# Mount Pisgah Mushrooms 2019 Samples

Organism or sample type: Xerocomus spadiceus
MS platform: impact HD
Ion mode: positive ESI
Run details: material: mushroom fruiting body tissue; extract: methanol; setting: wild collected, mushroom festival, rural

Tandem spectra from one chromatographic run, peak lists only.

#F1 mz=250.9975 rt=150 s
126.0068 80
164.0134 130
164.9798 71
168.9754 193
180.0097 615
180.9769 273
188.0883 81
195.9883 728
223.9849 392
250.9976 999

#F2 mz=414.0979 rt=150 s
70.0342 209
86.0682 233
116.0446 255
120.0561 260
127.0091 284
129.0790 333
185.0795 999
186.0849 319
213.1064 310
361.1003 214

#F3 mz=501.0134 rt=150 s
86.0678 96
110.0455 77
129.0779 92
169.0767 101
185.0784 83
186.0863 62
244.1126 50
250.9976 999
252.0008 103
252.9951 55

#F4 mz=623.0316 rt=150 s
331.9433 88
393.9638 191
413.9711 114
455.9810 151
475.9896 173
477.9851 337
540.0035 806
541.0063 93
558.0149 252
623.0317 999

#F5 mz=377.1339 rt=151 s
70.0341 37
86.0682 29
116.0453 32
120.0561 59
129.0784 70
261.1184 51
286.1887 38
319.1254 630
320.1292 71
377.1338 999

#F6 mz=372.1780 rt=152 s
84.0518 119
86.0680 175
103.0123 999
110.0458 161
120.0551 141
122.0455 141
127.0079 164
129.0786 253
147.0428 114
185.0791 257

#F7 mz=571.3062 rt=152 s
101.0439 327
110.0457 339
129.0775 999
159.0714 343
183.1301 921
185.0765 632
186.0862 418
211.1261 348
213.1058 546
571.3055 361

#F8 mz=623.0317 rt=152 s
331.9430 96
393.9629 140
413.9696 111
415.9660 119
455.9830 165
475.9901 163
477.9852 302
540.0031 774
558.0142 250
623.0309 999

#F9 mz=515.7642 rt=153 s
70.0346 318
116.0459 359
129.0792 903
136.0533 367
183.1304 335
185.0791 402
211.1271 302
303.1328 310
410.1938 345
425.2085 999

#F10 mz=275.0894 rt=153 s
114.0302 195
129.0455 108
130.0260 156
142.0284 144
156.0583 569
159.0695 195
168.0613 114
184.0574 999
202.0685 359
243.0265 99

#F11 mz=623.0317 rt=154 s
393.9630 138
413.9702 118
415.9671 126
455.9821 139
475.9902 168
477.9851 300
540.0042 848
541.0071 88
558.0139 272
623.0316 999

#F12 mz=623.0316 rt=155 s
331.9446 99
393.9627 153
413.9693 88
415.9664 97
455.9837 146
475.9901 146
477.9857 285
540.0034 770
558.0151 241
623.0325 999

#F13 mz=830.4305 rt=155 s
186.0869 122
243.0867 188
258.0945 249
260.1115 146
347.1797 116
371.1467 295
484.2386 216
827.4232 125
828.4248 193
830.4313 999

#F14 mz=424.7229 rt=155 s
86.0675 244
116.0461 210
120.0556 307
129.0784 506
149.0516 201
166.0517 999
184.0719 207
185.0779 278
213.1085 377
405.1641 189

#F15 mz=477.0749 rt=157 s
86.0684 598
129.0785 791
174.0561 703
185.0785 476
243.0031 436
249.0739 910
315.0341 566
327.0409 764
381.0578 673
395.0557 999

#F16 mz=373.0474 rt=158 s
149.0012 79
188.9993 145
215.0536 80
271.0472 999
272.0506 166
281.0321 85
299.0436 648
300.0468 96
327.0397 644
328.0424 94

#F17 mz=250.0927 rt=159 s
103.0285 55
105.0432 999
132.0215 104
148.9829 69
158.0757 56
163.9954 104
186.0715 459
190.1029 96
219.0050 141
237.0181 56

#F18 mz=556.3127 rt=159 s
70.0343 50
159.0690 52
183.1303 64
213.1057 73
286.1384 117
297.0630 42
512.7953 153
513.2961 99
553.3052 72
556.3123 999

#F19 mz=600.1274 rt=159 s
127.0082 503
185.0789 543
423.0585 363
453.0702 385
479.0504 873
512.1452 340
538.1255 999
539.1288 317
556.1360 915
557.1392 284

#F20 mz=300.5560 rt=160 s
126.0001 419
127.0079 489
149.0009 396
185.0789 999
186.0860 412
242.0428 298
269.0305 355
270.0379 378
297.0276 203
298.0347 254

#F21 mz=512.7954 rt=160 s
86.0683 152
116.0458 161
129.0781 172
175.0989 139
201.1069 132
213.1057 177
229.1030 280
286.1383 135
300.1448 191
512.7944 999

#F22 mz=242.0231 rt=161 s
155.0388 90
156.0234 54
171.0343 523
172.0027 93
187.9977 748
189.0005 52
196.9969 77
215.0104 999
216.0143 87
242.0234 639

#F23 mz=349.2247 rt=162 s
84.0521 238
86.0678 684
110.0456 372
129.0788 999
133.0370 451
183.1298 898
185.0788 239
211.1270 623
290.1991 254
347.1367 274

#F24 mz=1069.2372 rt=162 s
186.0881 142
363.0506 403
381.0623 340
419.1086 145
551.1591 754
552.1652 145
791.1660 137
923.1999 139
1051.2125 143
1069.2323 999

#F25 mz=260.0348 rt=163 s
156.0225 50
171.0350 375
172.0024 75
183.0348 54
187.9980 316
189.0014 49
215.0108 999
216.0134 91
242.0230 817
243.0265 89

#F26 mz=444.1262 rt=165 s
86.0677 586
116.0459 559
120.0560 377
129.0780 430
130.0271 591
159.0707 560
163.0562 408
185.0792 774
214.1030 999
225.0872 443

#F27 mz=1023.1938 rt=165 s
219.0341 73
494.2108 58
961.1906 114
979.2012 121
981.1993 67
1005.1859 236
1006.1904 77
1009.2130 91
1010.2161 52
1023.1931 999

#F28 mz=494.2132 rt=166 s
115.9911 199
133.0775 217
143.9889 241
151.0900 322
162.0010 999
169.1021 291
227.0935 126
245.1060 302
348.1373 116
419.1779 136

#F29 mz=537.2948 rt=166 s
191.1282 45
286.1900 264
286.6911 75
310.1642 47
322.1844 823
322.6856 310
323.1872 73
487.7590 180
488.2608 106
537.2947 999

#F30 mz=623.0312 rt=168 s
331.9444 82
393.9650 162
413.9698 103
415.9665 78
455.9820 138
475.9890 176
477.9850 299
540.0040 792
558.0150 251
623.0319 999
